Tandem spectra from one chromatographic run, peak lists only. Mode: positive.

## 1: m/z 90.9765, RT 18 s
(90.977,100)
(81.033,40)
(88.023,14)
(79.018,13)
(80.035,12)
(77.008,7)
(77.969,6)
(79.037,5)

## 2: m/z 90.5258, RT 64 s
(79.018,100)
(88.023,52)

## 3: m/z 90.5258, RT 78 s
(79.018,100)
(88.023,43)

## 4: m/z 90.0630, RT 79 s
(79.018,100)
(88.023,60)
(90.063,19)
(87.004,3)

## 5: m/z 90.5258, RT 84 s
(79.018,100)
(88.023,46)

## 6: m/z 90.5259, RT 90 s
(79.018,100)
(88.023,51)

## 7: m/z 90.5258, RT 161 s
(79.018,100)
(88.023,49)
(76.515,37)
(86.225,5)

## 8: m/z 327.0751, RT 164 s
(281.070,100)
(327.075,61)
(309.064,47)
(86.096,5)

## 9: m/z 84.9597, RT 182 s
(84.960,100)
(85.040,54)
(85.076,41)
(85.048,14)
(85.029,13)
(85.084,7)
(85.065,7)

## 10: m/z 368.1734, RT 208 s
(204.065,100)
(203.062,80)
(121.101,49)
(122.104,36)
(143.026,11)
(113.060,11)
(144.029,5)
(186.055,4)
(185.051,4)
(105.070,3)

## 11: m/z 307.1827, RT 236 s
(113.060,100)
(114.063,91)
(115.064,50)
(116.067,32)

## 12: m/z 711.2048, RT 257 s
(369.023,100)
(711.204,54)
(135.080,34)
(154.078,8)
(274.983,7)
(107.049,6)
(209.117,6)
(113.060,3)
(197.942,3)
(214.945,3)

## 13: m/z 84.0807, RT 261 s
(84.044,100)
(84.081,67)
(84.055,13)

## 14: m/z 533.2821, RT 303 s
(143.070,100)
(144.073,65)
(145.075,39)
(174.099,24)
(173.096,23)
(135.080,19)
(136.084,14)
(210.120,13)
(209.117,11)
(146.078,10)

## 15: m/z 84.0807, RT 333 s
(84.044,100)
(84.081,37)
(84.056,13)

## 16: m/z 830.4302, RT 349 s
(113.060,100)
(143.070,40)
(173.096,14)
(277.143,8)
(123.080,7)
(191.106,7)
(151.075,5)
(95.085,5)
(135.080,4)
(161.096,3)

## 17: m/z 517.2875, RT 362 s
(113.060,100)
(114.063,53)
(115.064,22)
(116.067,5)
(115.075,4)
(248.136,3)
(249.138,3)
(293.165,3)
(292.162,2)

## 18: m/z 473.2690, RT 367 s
(113.060,100)
(115.075,89)
(114.063,34)
(116.079,25)
(248.136,4)
(250.152,3)
(247.133,3)
(249.144,3)

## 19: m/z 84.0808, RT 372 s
(84.044,100)
(84.081,56)
(84.055,21)

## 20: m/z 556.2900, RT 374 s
(219.174,100)
(113.060,82)
(226.951,6)
(80.948,5)
(155.107,4)
(127.112,4)
(158.964,3)
(247.131,3)
(411.719,3)
(216.923,3)

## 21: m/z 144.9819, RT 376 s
(121.966,100)
(100.112,24)
(103.956,11)
(144.982,9)

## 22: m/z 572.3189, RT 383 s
(572.318,100)
(531.261,35)
(241.104,14)
(113.060,12)
(141.091,5)
(504.249,2)
(531.186,2)
(460.194,2)
(242.786,1)
(454.678,1)

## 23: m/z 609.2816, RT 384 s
(113.060,100)
(200.952,35)
(609.282,16)
(336.926,8)
(114.063,3)

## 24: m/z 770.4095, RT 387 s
(113.060,100)
(191.107,17)
(195.102,13)
(369.190,10)
(281.138,7)
(161.096,6)
(123.080,5)
(133.086,4)
(163.112,4)
(127.075,4)

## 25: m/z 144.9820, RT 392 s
(121.966,100)
(100.112,18)
(103.955,10)
(144.982,7)

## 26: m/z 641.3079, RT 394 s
(641.308,100)
(475.209,50)
(189.089,13)
(113.060,1)

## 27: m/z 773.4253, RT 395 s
(113.060,100)
(114.063,24)
(97.101,16)
(510.293,13)
(169.122,9)
(161.096,8)
(125.096,6)
(123.080,5)
(509.289,5)
(582.313,4)

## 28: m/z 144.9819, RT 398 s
(121.966,100)
(100.112,13)
(103.955,10)
(144.982,8)

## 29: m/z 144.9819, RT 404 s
(121.966,100)
(100.112,18)
(103.955,10)
(144.982,8)

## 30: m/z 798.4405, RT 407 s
(113.060,100)
(123.117,62)
(179.107,16)
(151.112,11)
(195.138,5)
(607.327,4)
(81.070,4)
(161.096,4)
(223.133,4)
(535.305,4)

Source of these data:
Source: Homo sapiens
MS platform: Q Exactive
Study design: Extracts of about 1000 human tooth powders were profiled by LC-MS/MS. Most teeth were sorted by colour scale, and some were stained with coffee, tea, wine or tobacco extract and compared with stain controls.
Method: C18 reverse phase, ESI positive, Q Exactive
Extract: methanol-water (1:1)
Clinical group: no disease reported
Material: tooth powder
Dataset: phase2 1000 teeth
